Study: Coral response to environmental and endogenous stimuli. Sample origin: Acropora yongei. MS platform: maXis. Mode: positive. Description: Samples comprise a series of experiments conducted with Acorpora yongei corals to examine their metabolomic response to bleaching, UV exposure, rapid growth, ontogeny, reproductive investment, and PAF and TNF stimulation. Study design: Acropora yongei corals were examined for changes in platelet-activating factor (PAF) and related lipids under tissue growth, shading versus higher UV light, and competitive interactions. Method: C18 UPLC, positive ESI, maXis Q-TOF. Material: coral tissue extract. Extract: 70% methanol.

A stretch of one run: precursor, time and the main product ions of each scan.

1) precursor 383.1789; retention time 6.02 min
mz,intensity
101.025,19
119.085,22
147.030,20
157.106,16
158.994,35
160.000,16
173.011,30
175.084,17
177.157,17
179.062,16
182.032,34
186.156,17
191.037,17
196.034,18
211.978,17
212.117,23
221.122,42
227.055,19
228.058,37
237.062,32
242.126,17
275.045,20
277.096,17
279.031,16
293.054,46
293.135,27
302.146,100
302.901,17
311.059,34
318.151,18
319.139,20
322.654,19
357.102,17
360.177,17
367.198,39
374.168,16

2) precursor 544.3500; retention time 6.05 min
mz,intensity
95.012,10
104.104,15
121.101,10
149.099,9
184.074,100
185.077,10
186.074,9
191.177,10
199.109,10
215.189,9
245.077,8
258.110,8
279.121,10
289.127,15
290.903,10
302.139,9
305.070,12
306.134,11
320.374,10
327.181,8
330.972,12
352.929,11
359.298,13
364.857,9
368.974,13
369.209,10
451.502,9
458.323,9
461.789,10
462.294,10
481.326,9
487.282,10
490.253,9
537.737,11
542.320,9
544.347,11

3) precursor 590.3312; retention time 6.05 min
mz,intensity
104.104,17
119.090,14
133.099,14
146.982,100
158.973,12
173.026,27
213.165,15
217.049,17
253.124,14
262.025,13
289.141,18
311.197,12
319.876,13
331.269,16
345.187,14
349.265,13
355.156,16
370.873,13
385.274,50
386.285,23
390.940,13
405.308,21
407.260,55
408.254,14
445.740,12
450.462,14
459.867,13
467.043,14
485.260,19
495.789,14
503.265,22
506.217,12
531.247,79
532.256,16
533.233,13
534.258,15

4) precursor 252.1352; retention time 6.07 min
mz,intensity
110.978,24
112.991,28
118.949,14
118.999,16
131.002,100
147.031,23
149.015,22
151.013,28
152.983,16
156.038,30
158.035,24
161.029,24
171.073,24
175.024,22
175.042,24
175.928,29
178.019,21
186.936,20
195.091,21
198.934,27
205.129,21
207.083,18
210.945,28
211.931,17
214.923,20
216.938,15
218.948,18
221.920,23
222.193,18
227.028,17
230.931,27
233.040,13
236.957,39
243.050,18
244.050,21
245.108,20

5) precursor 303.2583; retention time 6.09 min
mz,intensity
91.055,58
104.110,94
105.068,27
112.077,22
112.996,41
116.067,24
118.922,55
125.000,87
129.067,26
131.005,23
136.930,36
141.074,22
143.965,22
144.896,24
154.943,39
161.097,22
162.946,55
165.054,32
166.061,40
180.956,33
181.054,23
184.075,100
192.955,55
193.958,23
194.975,28
198.966,45
199.114,23
202.952,24
204.070,30
210.968,78
216.980,27
257.103,24
263.906,23
267.149,33
268.876,29
278.954,29

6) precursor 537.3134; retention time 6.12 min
mz,intensity
104.108,100
113.095,46
132.111,56
133.103,60
177.094,46
184.076,42
185.134,50
199.027,35
203.056,47
205.123,31
215.174,35
217.046,43
233.153,43
240.099,43
247.131,41
249.153,46
252.124,34
275.043,44
281.119,44
297.038,38
301.154,33
311.056,36
329.139,38
348.051,43
381.168,30
385.157,48
394.865,35
410.136,52
431.287,47
431.837,38
462.859,35
477.270,35
481.221,36
520.306,35
535.284,30
535.343,32

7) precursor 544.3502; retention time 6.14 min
mz,intensity
104.107,20
124.013,8
131.088,9
139.008,8
166.064,8
176.996,7
184.074,100
185.072,21
186.017,9
195.057,7
199.058,7
215.116,9
219.216,9
231.094,9
236.024,7
269.069,9
283.108,11
284.137,7
321.272,7
330.979,8
339.982,12
348.976,8
354.853,10
357.252,9
370.834,8
386.472,9
394.980,9
404.489,9
436.378,11
451.502,8
455.724,7
459.248,7
483.254,7
498.503,13
507.494,9
526.340,13

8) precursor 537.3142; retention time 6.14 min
mz,intensity
97.066,100
104.108,51
123.115,62
131.086,46
132.099,52
151.113,46
157.019,49
163.969,63
165.087,42
169.103,47
173.128,44
177.086,44
185.042,65
195.066,41
198.149,47
221.117,62
230.093,64
246.050,40
250.062,46
253.152,60
263.118,48
272.915,60
287.009,45
298.921,52
323.219,47
331.265,56
343.194,46
345.121,45
346.183,41
352.902,59
367.897,56
387.089,48
413.828,42
419.214,51
460.221,67
474.253,42

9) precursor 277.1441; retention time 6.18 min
mz,intensity
94.021,6
97.968,16
98.973,12
107.084,8
109.099,16
110.966,7
112.991,13
119.088,8
121.100,7
131.001,100
134.019,7
142.999,8
147.032,14
149.012,30
156.036,49
158.995,7
161.016,8
162.926,7
165.041,7
171.091,9
176.036,7
185.006,13
191.023,29
196.111,7
199.075,7
203.021,13
205.041,10
207.075,7
209.047,11
217.040,16
219.014,7
227.019,19
233.034,11
236.128,9
245.039,7
275.168,8

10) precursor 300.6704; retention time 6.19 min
mz,intensity
95.014,21
104.106,70
105.002,22
119.090,21
129.068,22
131.006,24
132.106,25
134.095,18
144.073,23
145.102,18
157.001,21
158.993,20
159.085,19
165.024,34
171.034,22
174.135,23
181.059,19
184.120,18
188.151,18
191.844,27
199.117,18
201.119,18
202.108,23
212.117,20
216.058,21
219.110,19
220.115,24
232.130,22
234.134,100
249.031,21
253.092,19
263.131,18
276.097,25
277.070,20
299.130,20
299.154,19

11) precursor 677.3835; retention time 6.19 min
mz,intensity
104.106,78
176.115,67
223.113,54
229.038,49
243.102,86
256.115,65
277.156,82
289.161,53
329.164,51
333.173,62
335.145,64
335.177,100
347.168,72
365.195,81
367.195,60
369.203,51
381.197,71
394.272,51
415.238,69
424.852,50
438.187,63
439.226,50
447.035,50
505.344,73
526.282,59
528.313,58
537.335,53
537.972,100
562.370,51
564.825,56
566.341,51
585.372,73
613.218,68
617.112,56
639.258,56
674.242,76

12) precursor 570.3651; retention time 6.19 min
mz,intensity
104.109,36
119.094,12
139.081,9
143.097,8
147.120,8
181.081,8
184.074,100
185.072,10
188.941,9
207.995,8
223.096,8
225.014,13
240.103,9
253.152,9
265.957,8
269.140,10
289.008,8
293.096,11
300.881,10
331.122,12
332.157,10
333.159,8
334.164,10
335.189,9
345.218,10
352.932,10
367.194,8
385.267,9
387.297,9
389.187,9
430.321,9
438.838,8
522.228,8
550.338,10
567.409,10
568.343,12

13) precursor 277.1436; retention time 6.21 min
mz,intensity
105.020,14
110.972,13
111.079,16
119.017,18
123.115,11
124.991,12
128.021,15
131.002,55
139.023,12
147.031,15
149.023,100
150.014,14
150.991,15
156.037,41
165.042,14
171.000,14
171.086,12
173.133,13
174.992,12
177.131,14
182.113,12
191.025,14
193.042,13
198.960,16
199.904,13
203.023,12
210.018,12
212.947,13
217.038,13
227.020,12
229.089,16
234.946,12
268.120,14
269.075,13
271.136,14
277.146,15

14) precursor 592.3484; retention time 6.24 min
mz,intensity
104.107,69
105.110,5
145.104,8
146.986,12
176.991,8
201.164,6
207.998,15
227.073,5
233.039,4
293.052,4
305.158,4
309.154,4
361.149,4
369.198,5
369.214,4
387.289,19
409.263,4
489.237,10
490.254,4
505.200,9
507.251,23
508.254,6
509.193,4
523.228,4
533.265,100
534.267,21
535.278,4
536.275,6
577.359,4

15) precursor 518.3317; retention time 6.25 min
mz,intensity
104.107,40
146.982,17
313.271,13
415.225,5
459.249,100
460.254,20
461.253,4

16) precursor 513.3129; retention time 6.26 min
mz,intensity
104.109,23
107.012,4
124.992,5
125.091,5
132.102,5
135.120,5
140.142,4
149.128,6
162.947,5
179.078,6
203.017,5
227.202,5
232.072,5
268.133,4
269.076,6
271.054,6
275.047,5
293.188,7
304.941,4
313.275,6
314.277,4
335.970,5
344.652,5
356.674,5
388.850,5
407.031,4
421.218,4
438.072,5
453.282,14
459.264,6
464.257,5
477.266,5
478.327,7
479.337,4
490.385,4
513.305,100

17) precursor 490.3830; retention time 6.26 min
mz,intensity
104.108,100
104.129,6
105.110,14
132.103,52
133.110,4
149.128,4
167.142,4
178.110,17
179.114,5
219.213,7
220.931,6
237.221,10
248.049,5
253.149,4
308.056,4
311.264,8
375.224,4
396.017,5
396.849,5
404.858,4
440.099,6

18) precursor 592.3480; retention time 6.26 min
mz,intensity
67.010,12
95.082,11
104.106,45
106.110,10
146.985,17
164.992,12
165.124,12
173.136,11
181.017,10
187.151,11
208.000,28
214.993,10
234.992,9
262.977,10
288.918,11
337.153,12
349.174,10
369.208,13
370.214,11
387.297,12
418.297,9
472.807,12
482.743,13
489.240,15
505.202,12
507.247,25
508.255,11
525.263,10
532.260,11
532.448,14
533.263,100
534.265,20
535.266,13
549.257,10
569.301,12
592.343,15

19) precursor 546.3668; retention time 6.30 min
mz,intensity
104.108,56
105.109,13
125.001,6
141.091,7
147.016,5
159.116,6
166.068,5
173.026,6
184.074,100
185.079,5
186.077,6
191.144,6
205.195,7
219.063,6
222.143,6
242.929,5
251.082,5
258.109,12
270.975,5
274.228,6
289.256,7
319.175,6
319.239,7
335.138,5
356.820,5
359.222,5
363.291,21
364.296,8
410.016,5
410.261,5
433.270,5
457.238,9
480.986,5
482.821,6
528.341,12
529.332,11

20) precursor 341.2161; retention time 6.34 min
mz,intensity
94.074,37
107.087,49
118.080,68
119.088,43
120.086,40
121.105,37
122.097,67
128.059,40
131.086,37
133.101,37
134.099,100
135.104,37
143.083,76
147.108,74
149.126,45
159.119,63
171.125,38
174.122,41
175.137,67
185.139,37
186.133,39
189.157,37
198.126,64
199.111,36
206.883,42
221.132,36
227.073,37
227.194,44
233.110,37
236.890,35
263.926,37
274.911,47
282.188,38
293.887,46
307.211,36
325.244,41

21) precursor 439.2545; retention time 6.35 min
mz,intensity
98.985,20
131.084,19
167.145,21
173.023,15
175.032,24
175.050,17
176.980,17
195.094,21
197.047,20
211.978,21
225.145,21
242.888,20
243.140,34
249.084,21
257.122,17
266.284,100
267.288,33
282.864,17
284.296,61
285.299,37
288.055,20
315.127,15
354.182,16
355.164,17
363.262,19
364.264,33
365.116,20
365.198,16
368.218,24
383.199,17
393.186,26
405.234,22
415.092,16
421.368,16
423.180,17
435.152,17

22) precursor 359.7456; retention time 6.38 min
mz,intensity
104.107,64
105.120,56
112.991,45
136.932,48
144.087,45
154.945,52
167.044,53
172.064,40
180.038,54
192.961,73
207.095,44
218.124,47
245.119,72
246.134,54
257.113,42
261.159,100
261.861,42
262.164,60
266.077,47
269.043,40
270.165,45
273.110,61
274.111,47
279.171,47
301.172,41
357.156,67

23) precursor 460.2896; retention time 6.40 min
mz,intensity
102.958,4
120.966,14
146.005,8
176.993,62
192.959,6
195.001,11
266.286,6
319.164,4
319.258,4
326.954,4
337.268,7
399.229,6
400.235,7
417.238,100
418.239,23
419.241,7

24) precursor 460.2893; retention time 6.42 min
mz,intensity
115.964,7
117.096,5
120.965,21
136.928,7
146.001,16
147.007,8
164.011,8
167.139,7
175.113,7
176.993,65
187.053,7
193.083,7
195.006,15
196.001,7
214.072,7
220.034,10
237.110,6
240.929,6
251.925,11
256.905,6
259.111,6
263.115,6
263.231,10
296.877,6
319.267,7
321.165,7
330.896,6
368.233,6
399.229,22
400.234,8
401.317,7
417.239,100
418.239,20
418.326,7
452.213,6
460.284,8

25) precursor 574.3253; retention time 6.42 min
mz,intensity
91.055,5
95.087,7
107.085,8
109.103,5
119.085,7
121.103,6
135.116,7
184.071,24
203.178,4
297.258,5
315.267,6
389.306,100
390.309,27
391.310,7
402.299,5
434.160,4
445.267,5

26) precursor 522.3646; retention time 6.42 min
mz,intensity
104.107,35
104.127,6
105.114,8
106.106,6
125.006,6
139.112,7
161.965,6
163.015,8
184.073,100
185.076,7
210.962,6
215.992,6
236.002,14
246.997,6
254.011,6
258.103,11
261.198,7
280.126,7
281.126,6
291.059,6
291.089,6
317.194,6
339.289,11
361.955,7
390.161,6
392.279,7
416.098,9
433.201,10
435.194,8
451.206,12
462.302,8
465.211,6
476.236,8
491.491,7
494.265,7
504.348,15

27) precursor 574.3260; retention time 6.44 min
mz,intensity
94.014,7
97.034,9
104.111,7
105.087,9
121.103,7
123.114,8
133.101,12
145.097,14
149.100,8
149.126,9
157.104,8
163.150,7
166.171,9
183.114,8
184.074,42
185.076,9
185.132,8
189.010,8
189.158,9
203.187,8
209.084,9
227.181,8
239.232,8
240.241,8
240.923,8
249.188,7
258.119,8
282.978,7
313.279,11
326.099,8
361.115,8
389.304,100
390.310,29
391.318,8
400.278,8
437.023,7

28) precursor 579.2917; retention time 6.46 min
mz,intensity
101.059,4
115.038,4
133.023,4
149.024,6
158.960,4
181.083,5
205.126,5
212.897,4
249.007,14
250.008,7
325.136,6
341.055,6
342.914,5
345.217,4
351.140,4
353.267,100
353.326,4
354.268,30
355.274,5
357.142,5
383.273,5
394.841,4
395.280,5
409.262,5
425.283,5
438.301,5
439.969,5
449.209,4
462.298,5
481.348,5
494.735,5
560.178,4
561.267,11
576.389,25
577.398,31
579.283,15

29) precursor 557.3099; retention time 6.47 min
mz,intensity
95.094,8
97.101,8
109.029,9
109.103,10
111.077,8
114.103,7
123.114,10
125.130,9
126.139,9
127.037,7
137.133,7
139.112,8
175.039,9
189.037,7
190.996,8
210.032,8
221.229,9
222.229,9
239.236,69
240.242,19
241.249,14
257.253,8
264.165,6
289.144,7
299.940,11
313.276,100
314.277,33
331.282,9
339.198,7
340.196,6
372.089,9
393.024,7
395.150,9
399.052,10
402.175,7
511.083,8

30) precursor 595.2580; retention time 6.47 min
mz,intensity
146.984,30
184.073,63
215.133,30
240.040,44
242.984,38
264.967,50
265.980,31
282.978,100
284.971,58
300.995,30
313.197,31
323.137,30
331.222,36
332.230,31
339.279,45
341.042,40
358.020,38
359.045,36
367.130,41
369.209,43
369.243,39
375.020,40
387.237,32
389.299,51
390.114,39
442.799,31
450.175,31
467.206,31
485.190,30
509.267,47
532.305,38
535.224,35
540.764,37
542.236,30
577.222,31
578.365,30

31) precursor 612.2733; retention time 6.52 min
mz,intensity
104.109,12
122.104,11
204.139,13
205.087,12
225.113,11
263.127,25
265.108,12
298.223,12
305.060,12
313.297,12
357.148,11
371.161,12
371.225,20
376.895,11
377.162,11
389.227,12
399.192,11
400.254,13
409.923,11
418.876,12
419.932,11
428.289,15
448.653,11
495.099,14
504.715,13
507.220,69
508.220,35
509.224,21
511.218,12
525.231,100
526.236,18
527.253,10
552.264,14
587.310,11
595.319,10
609.341,17

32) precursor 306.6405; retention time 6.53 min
mz,intensity
106.049,26
109.099,15
118.921,34
122.104,16
135.115,18
136.933,100
149.089,16
151.103,14
154.942,53
169.114,18
172.951,27
180.963,17
192.955,27
210.970,54
221.070,19
221.091,15
222.072,16
228.978,32
229.974,16
231.212,15
245.049,14
246.984,18
263.093,14
267.997,15
268.136,14
283.113,15
287.006,16

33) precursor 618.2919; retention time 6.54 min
mz,intensity
119.086,15
141.053,15
191.180,11
203.145,12
207.993,11
211.972,13
216.987,11
231.176,16
235.175,11
243.053,13
269.147,16
270.128,14
285.017,12
289.026,15
310.902,13
313.159,10
317.215,11
333.130,10
359.698,10
361.161,12
371.222,14
387.250,13
415.925,13
449.332,17
464.887,10
491.258,10
513.229,37
514.243,10
515.714,13
530.319,12
531.247,100
532.257,29
533.206,12
573.287,13
588.227,13
618.286,13

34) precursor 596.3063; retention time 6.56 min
mz,intensity
104.108,16
125.095,14
135.004,12
159.003,15
177.004,12
184.071,20
189.986,25
199.027,16
207.997,53
219.101,18
247.250,11
251.155,14
267.215,12
277.146,14
282.035,11
292.899,11
321.123,12
321.201,13
327.192,12
329.193,15
370.838,11
373.899,16
389.310,26
395.220,12
397.857,12
429.306,13
431.251,12
463.241,11
474.349,11
474.704,16
491.251,21
508.243,12
509.263,100
510.268,38
551.279,13
578.286,12

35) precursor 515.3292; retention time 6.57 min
mz,intensity
101.059,79
104.109,86
116.988,48
132.104,51
158.963,44
167.080,70
186.045,100
203.054,54
210.994,73
224.946,46
252.156,68
263.167,70
265.140,75
266.253,58
299.124,69
305.080,58
323.234,86
345.077,83
351.058,77
353.269,83
358.883,51
371.241,54
375.857,59
377.177,63
401.150,70
403.274,62
412.203,44
417.188,54
428.293,84
435.248,68
453.221,58
460.337,42
470.810,63
484.568,42
497.116,96
513.299,55

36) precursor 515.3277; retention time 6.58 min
mz,intensity
123.053,69
135.076,83
137.056,90
158.960,38
173.133,49
185.061,39
189.013,65
203.051,51
212.947,41
213.112,56
239.128,23
243.941,52
315.898,49
327.398,65
333.915,82
334.217,72
335.856,93
355.033,53
356.828,51
377.842,100
387.999,69
391.200,51
395.170,89
403.218,56
412.874,66
413.796,82
422.824,82
437.243,48
456.821,56
460.183,73
477.157,49
482.231,48
513.367,53
513.822,39

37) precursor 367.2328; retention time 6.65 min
mz,intensity
97.101,75
98.098,63
100.087,80
105.065,73
107.084,69
111.047,76
119.087,70
131.086,65
135.041,75
135.115,97
137.093,65
147.116,86
159.126,76
161.100,92
163.150,79
171.125,66
173.086,73
175.134,75
201.045,68
209.070,63
216.194,87
217.989,68
221.126,70
234.102,69
241.176,77
246.884,70
252.111,94
253.162,77
253.887,66
263.919,68
301.890,73
307.371,100
314.209,68
341.184,68
365.138,68
365.276,79

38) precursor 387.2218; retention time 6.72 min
mz,intensity
102.090,8
124.988,6
125.135,7
134.037,5
137.131,6
148.053,6
163.074,6
165.167,7
172.819,5
180.075,5
188.021,5
194.089,4
203.114,9
229.120,8
234.093,5
241.031,7
254.925,6
257.943,8
259.938,7
265.117,6
271.126,5
274.888,7
299.131,10
323.878,8
324.328,100
324.380,7
325.329,25
325.362,7
326.334,12
327.329,5
349.144,7

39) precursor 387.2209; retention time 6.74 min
mz,intensity
91.054,9
95.053,6
95.084,6
102.062,8
110.974,9
111.043,9
123.117,7
156.095,5
159.075,7
175.074,7
187.037,7
203.110,9
220.068,6
229.144,8
231.923,6
241.164,5
247.942,7
251.089,6
255.116,8
258.996,10
270.271,6
273.105,8
279.141,9
294.901,8
299.132,9
307.113,6
311.127,6
316.846,8
324.328,100
325.328,33
325.373,9
326.329,12
336.038,6
339.187,6
367.179,6
385.247,9

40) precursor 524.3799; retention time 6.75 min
mz,intensity
123.042,8
124.995,7
133.096,6
135.115,6
158.970,7
163.015,6
173.081,9
184.074,100
185.077,14
190.089,7
195.105,5
227.199,9
234.068,6
257.142,9
289.164,6
292.902,5
313.251,6
329.200,6
335.141,7
342.880,5
343.308,6
349.888,5
350.119,8
371.164,10
375.116,7
376.200,5
386.815,5
391.180,10
394.940,5
395.478,6
396.841,5
399.239,5
441.841,6
448.306,7
501.825,6
522.297,7
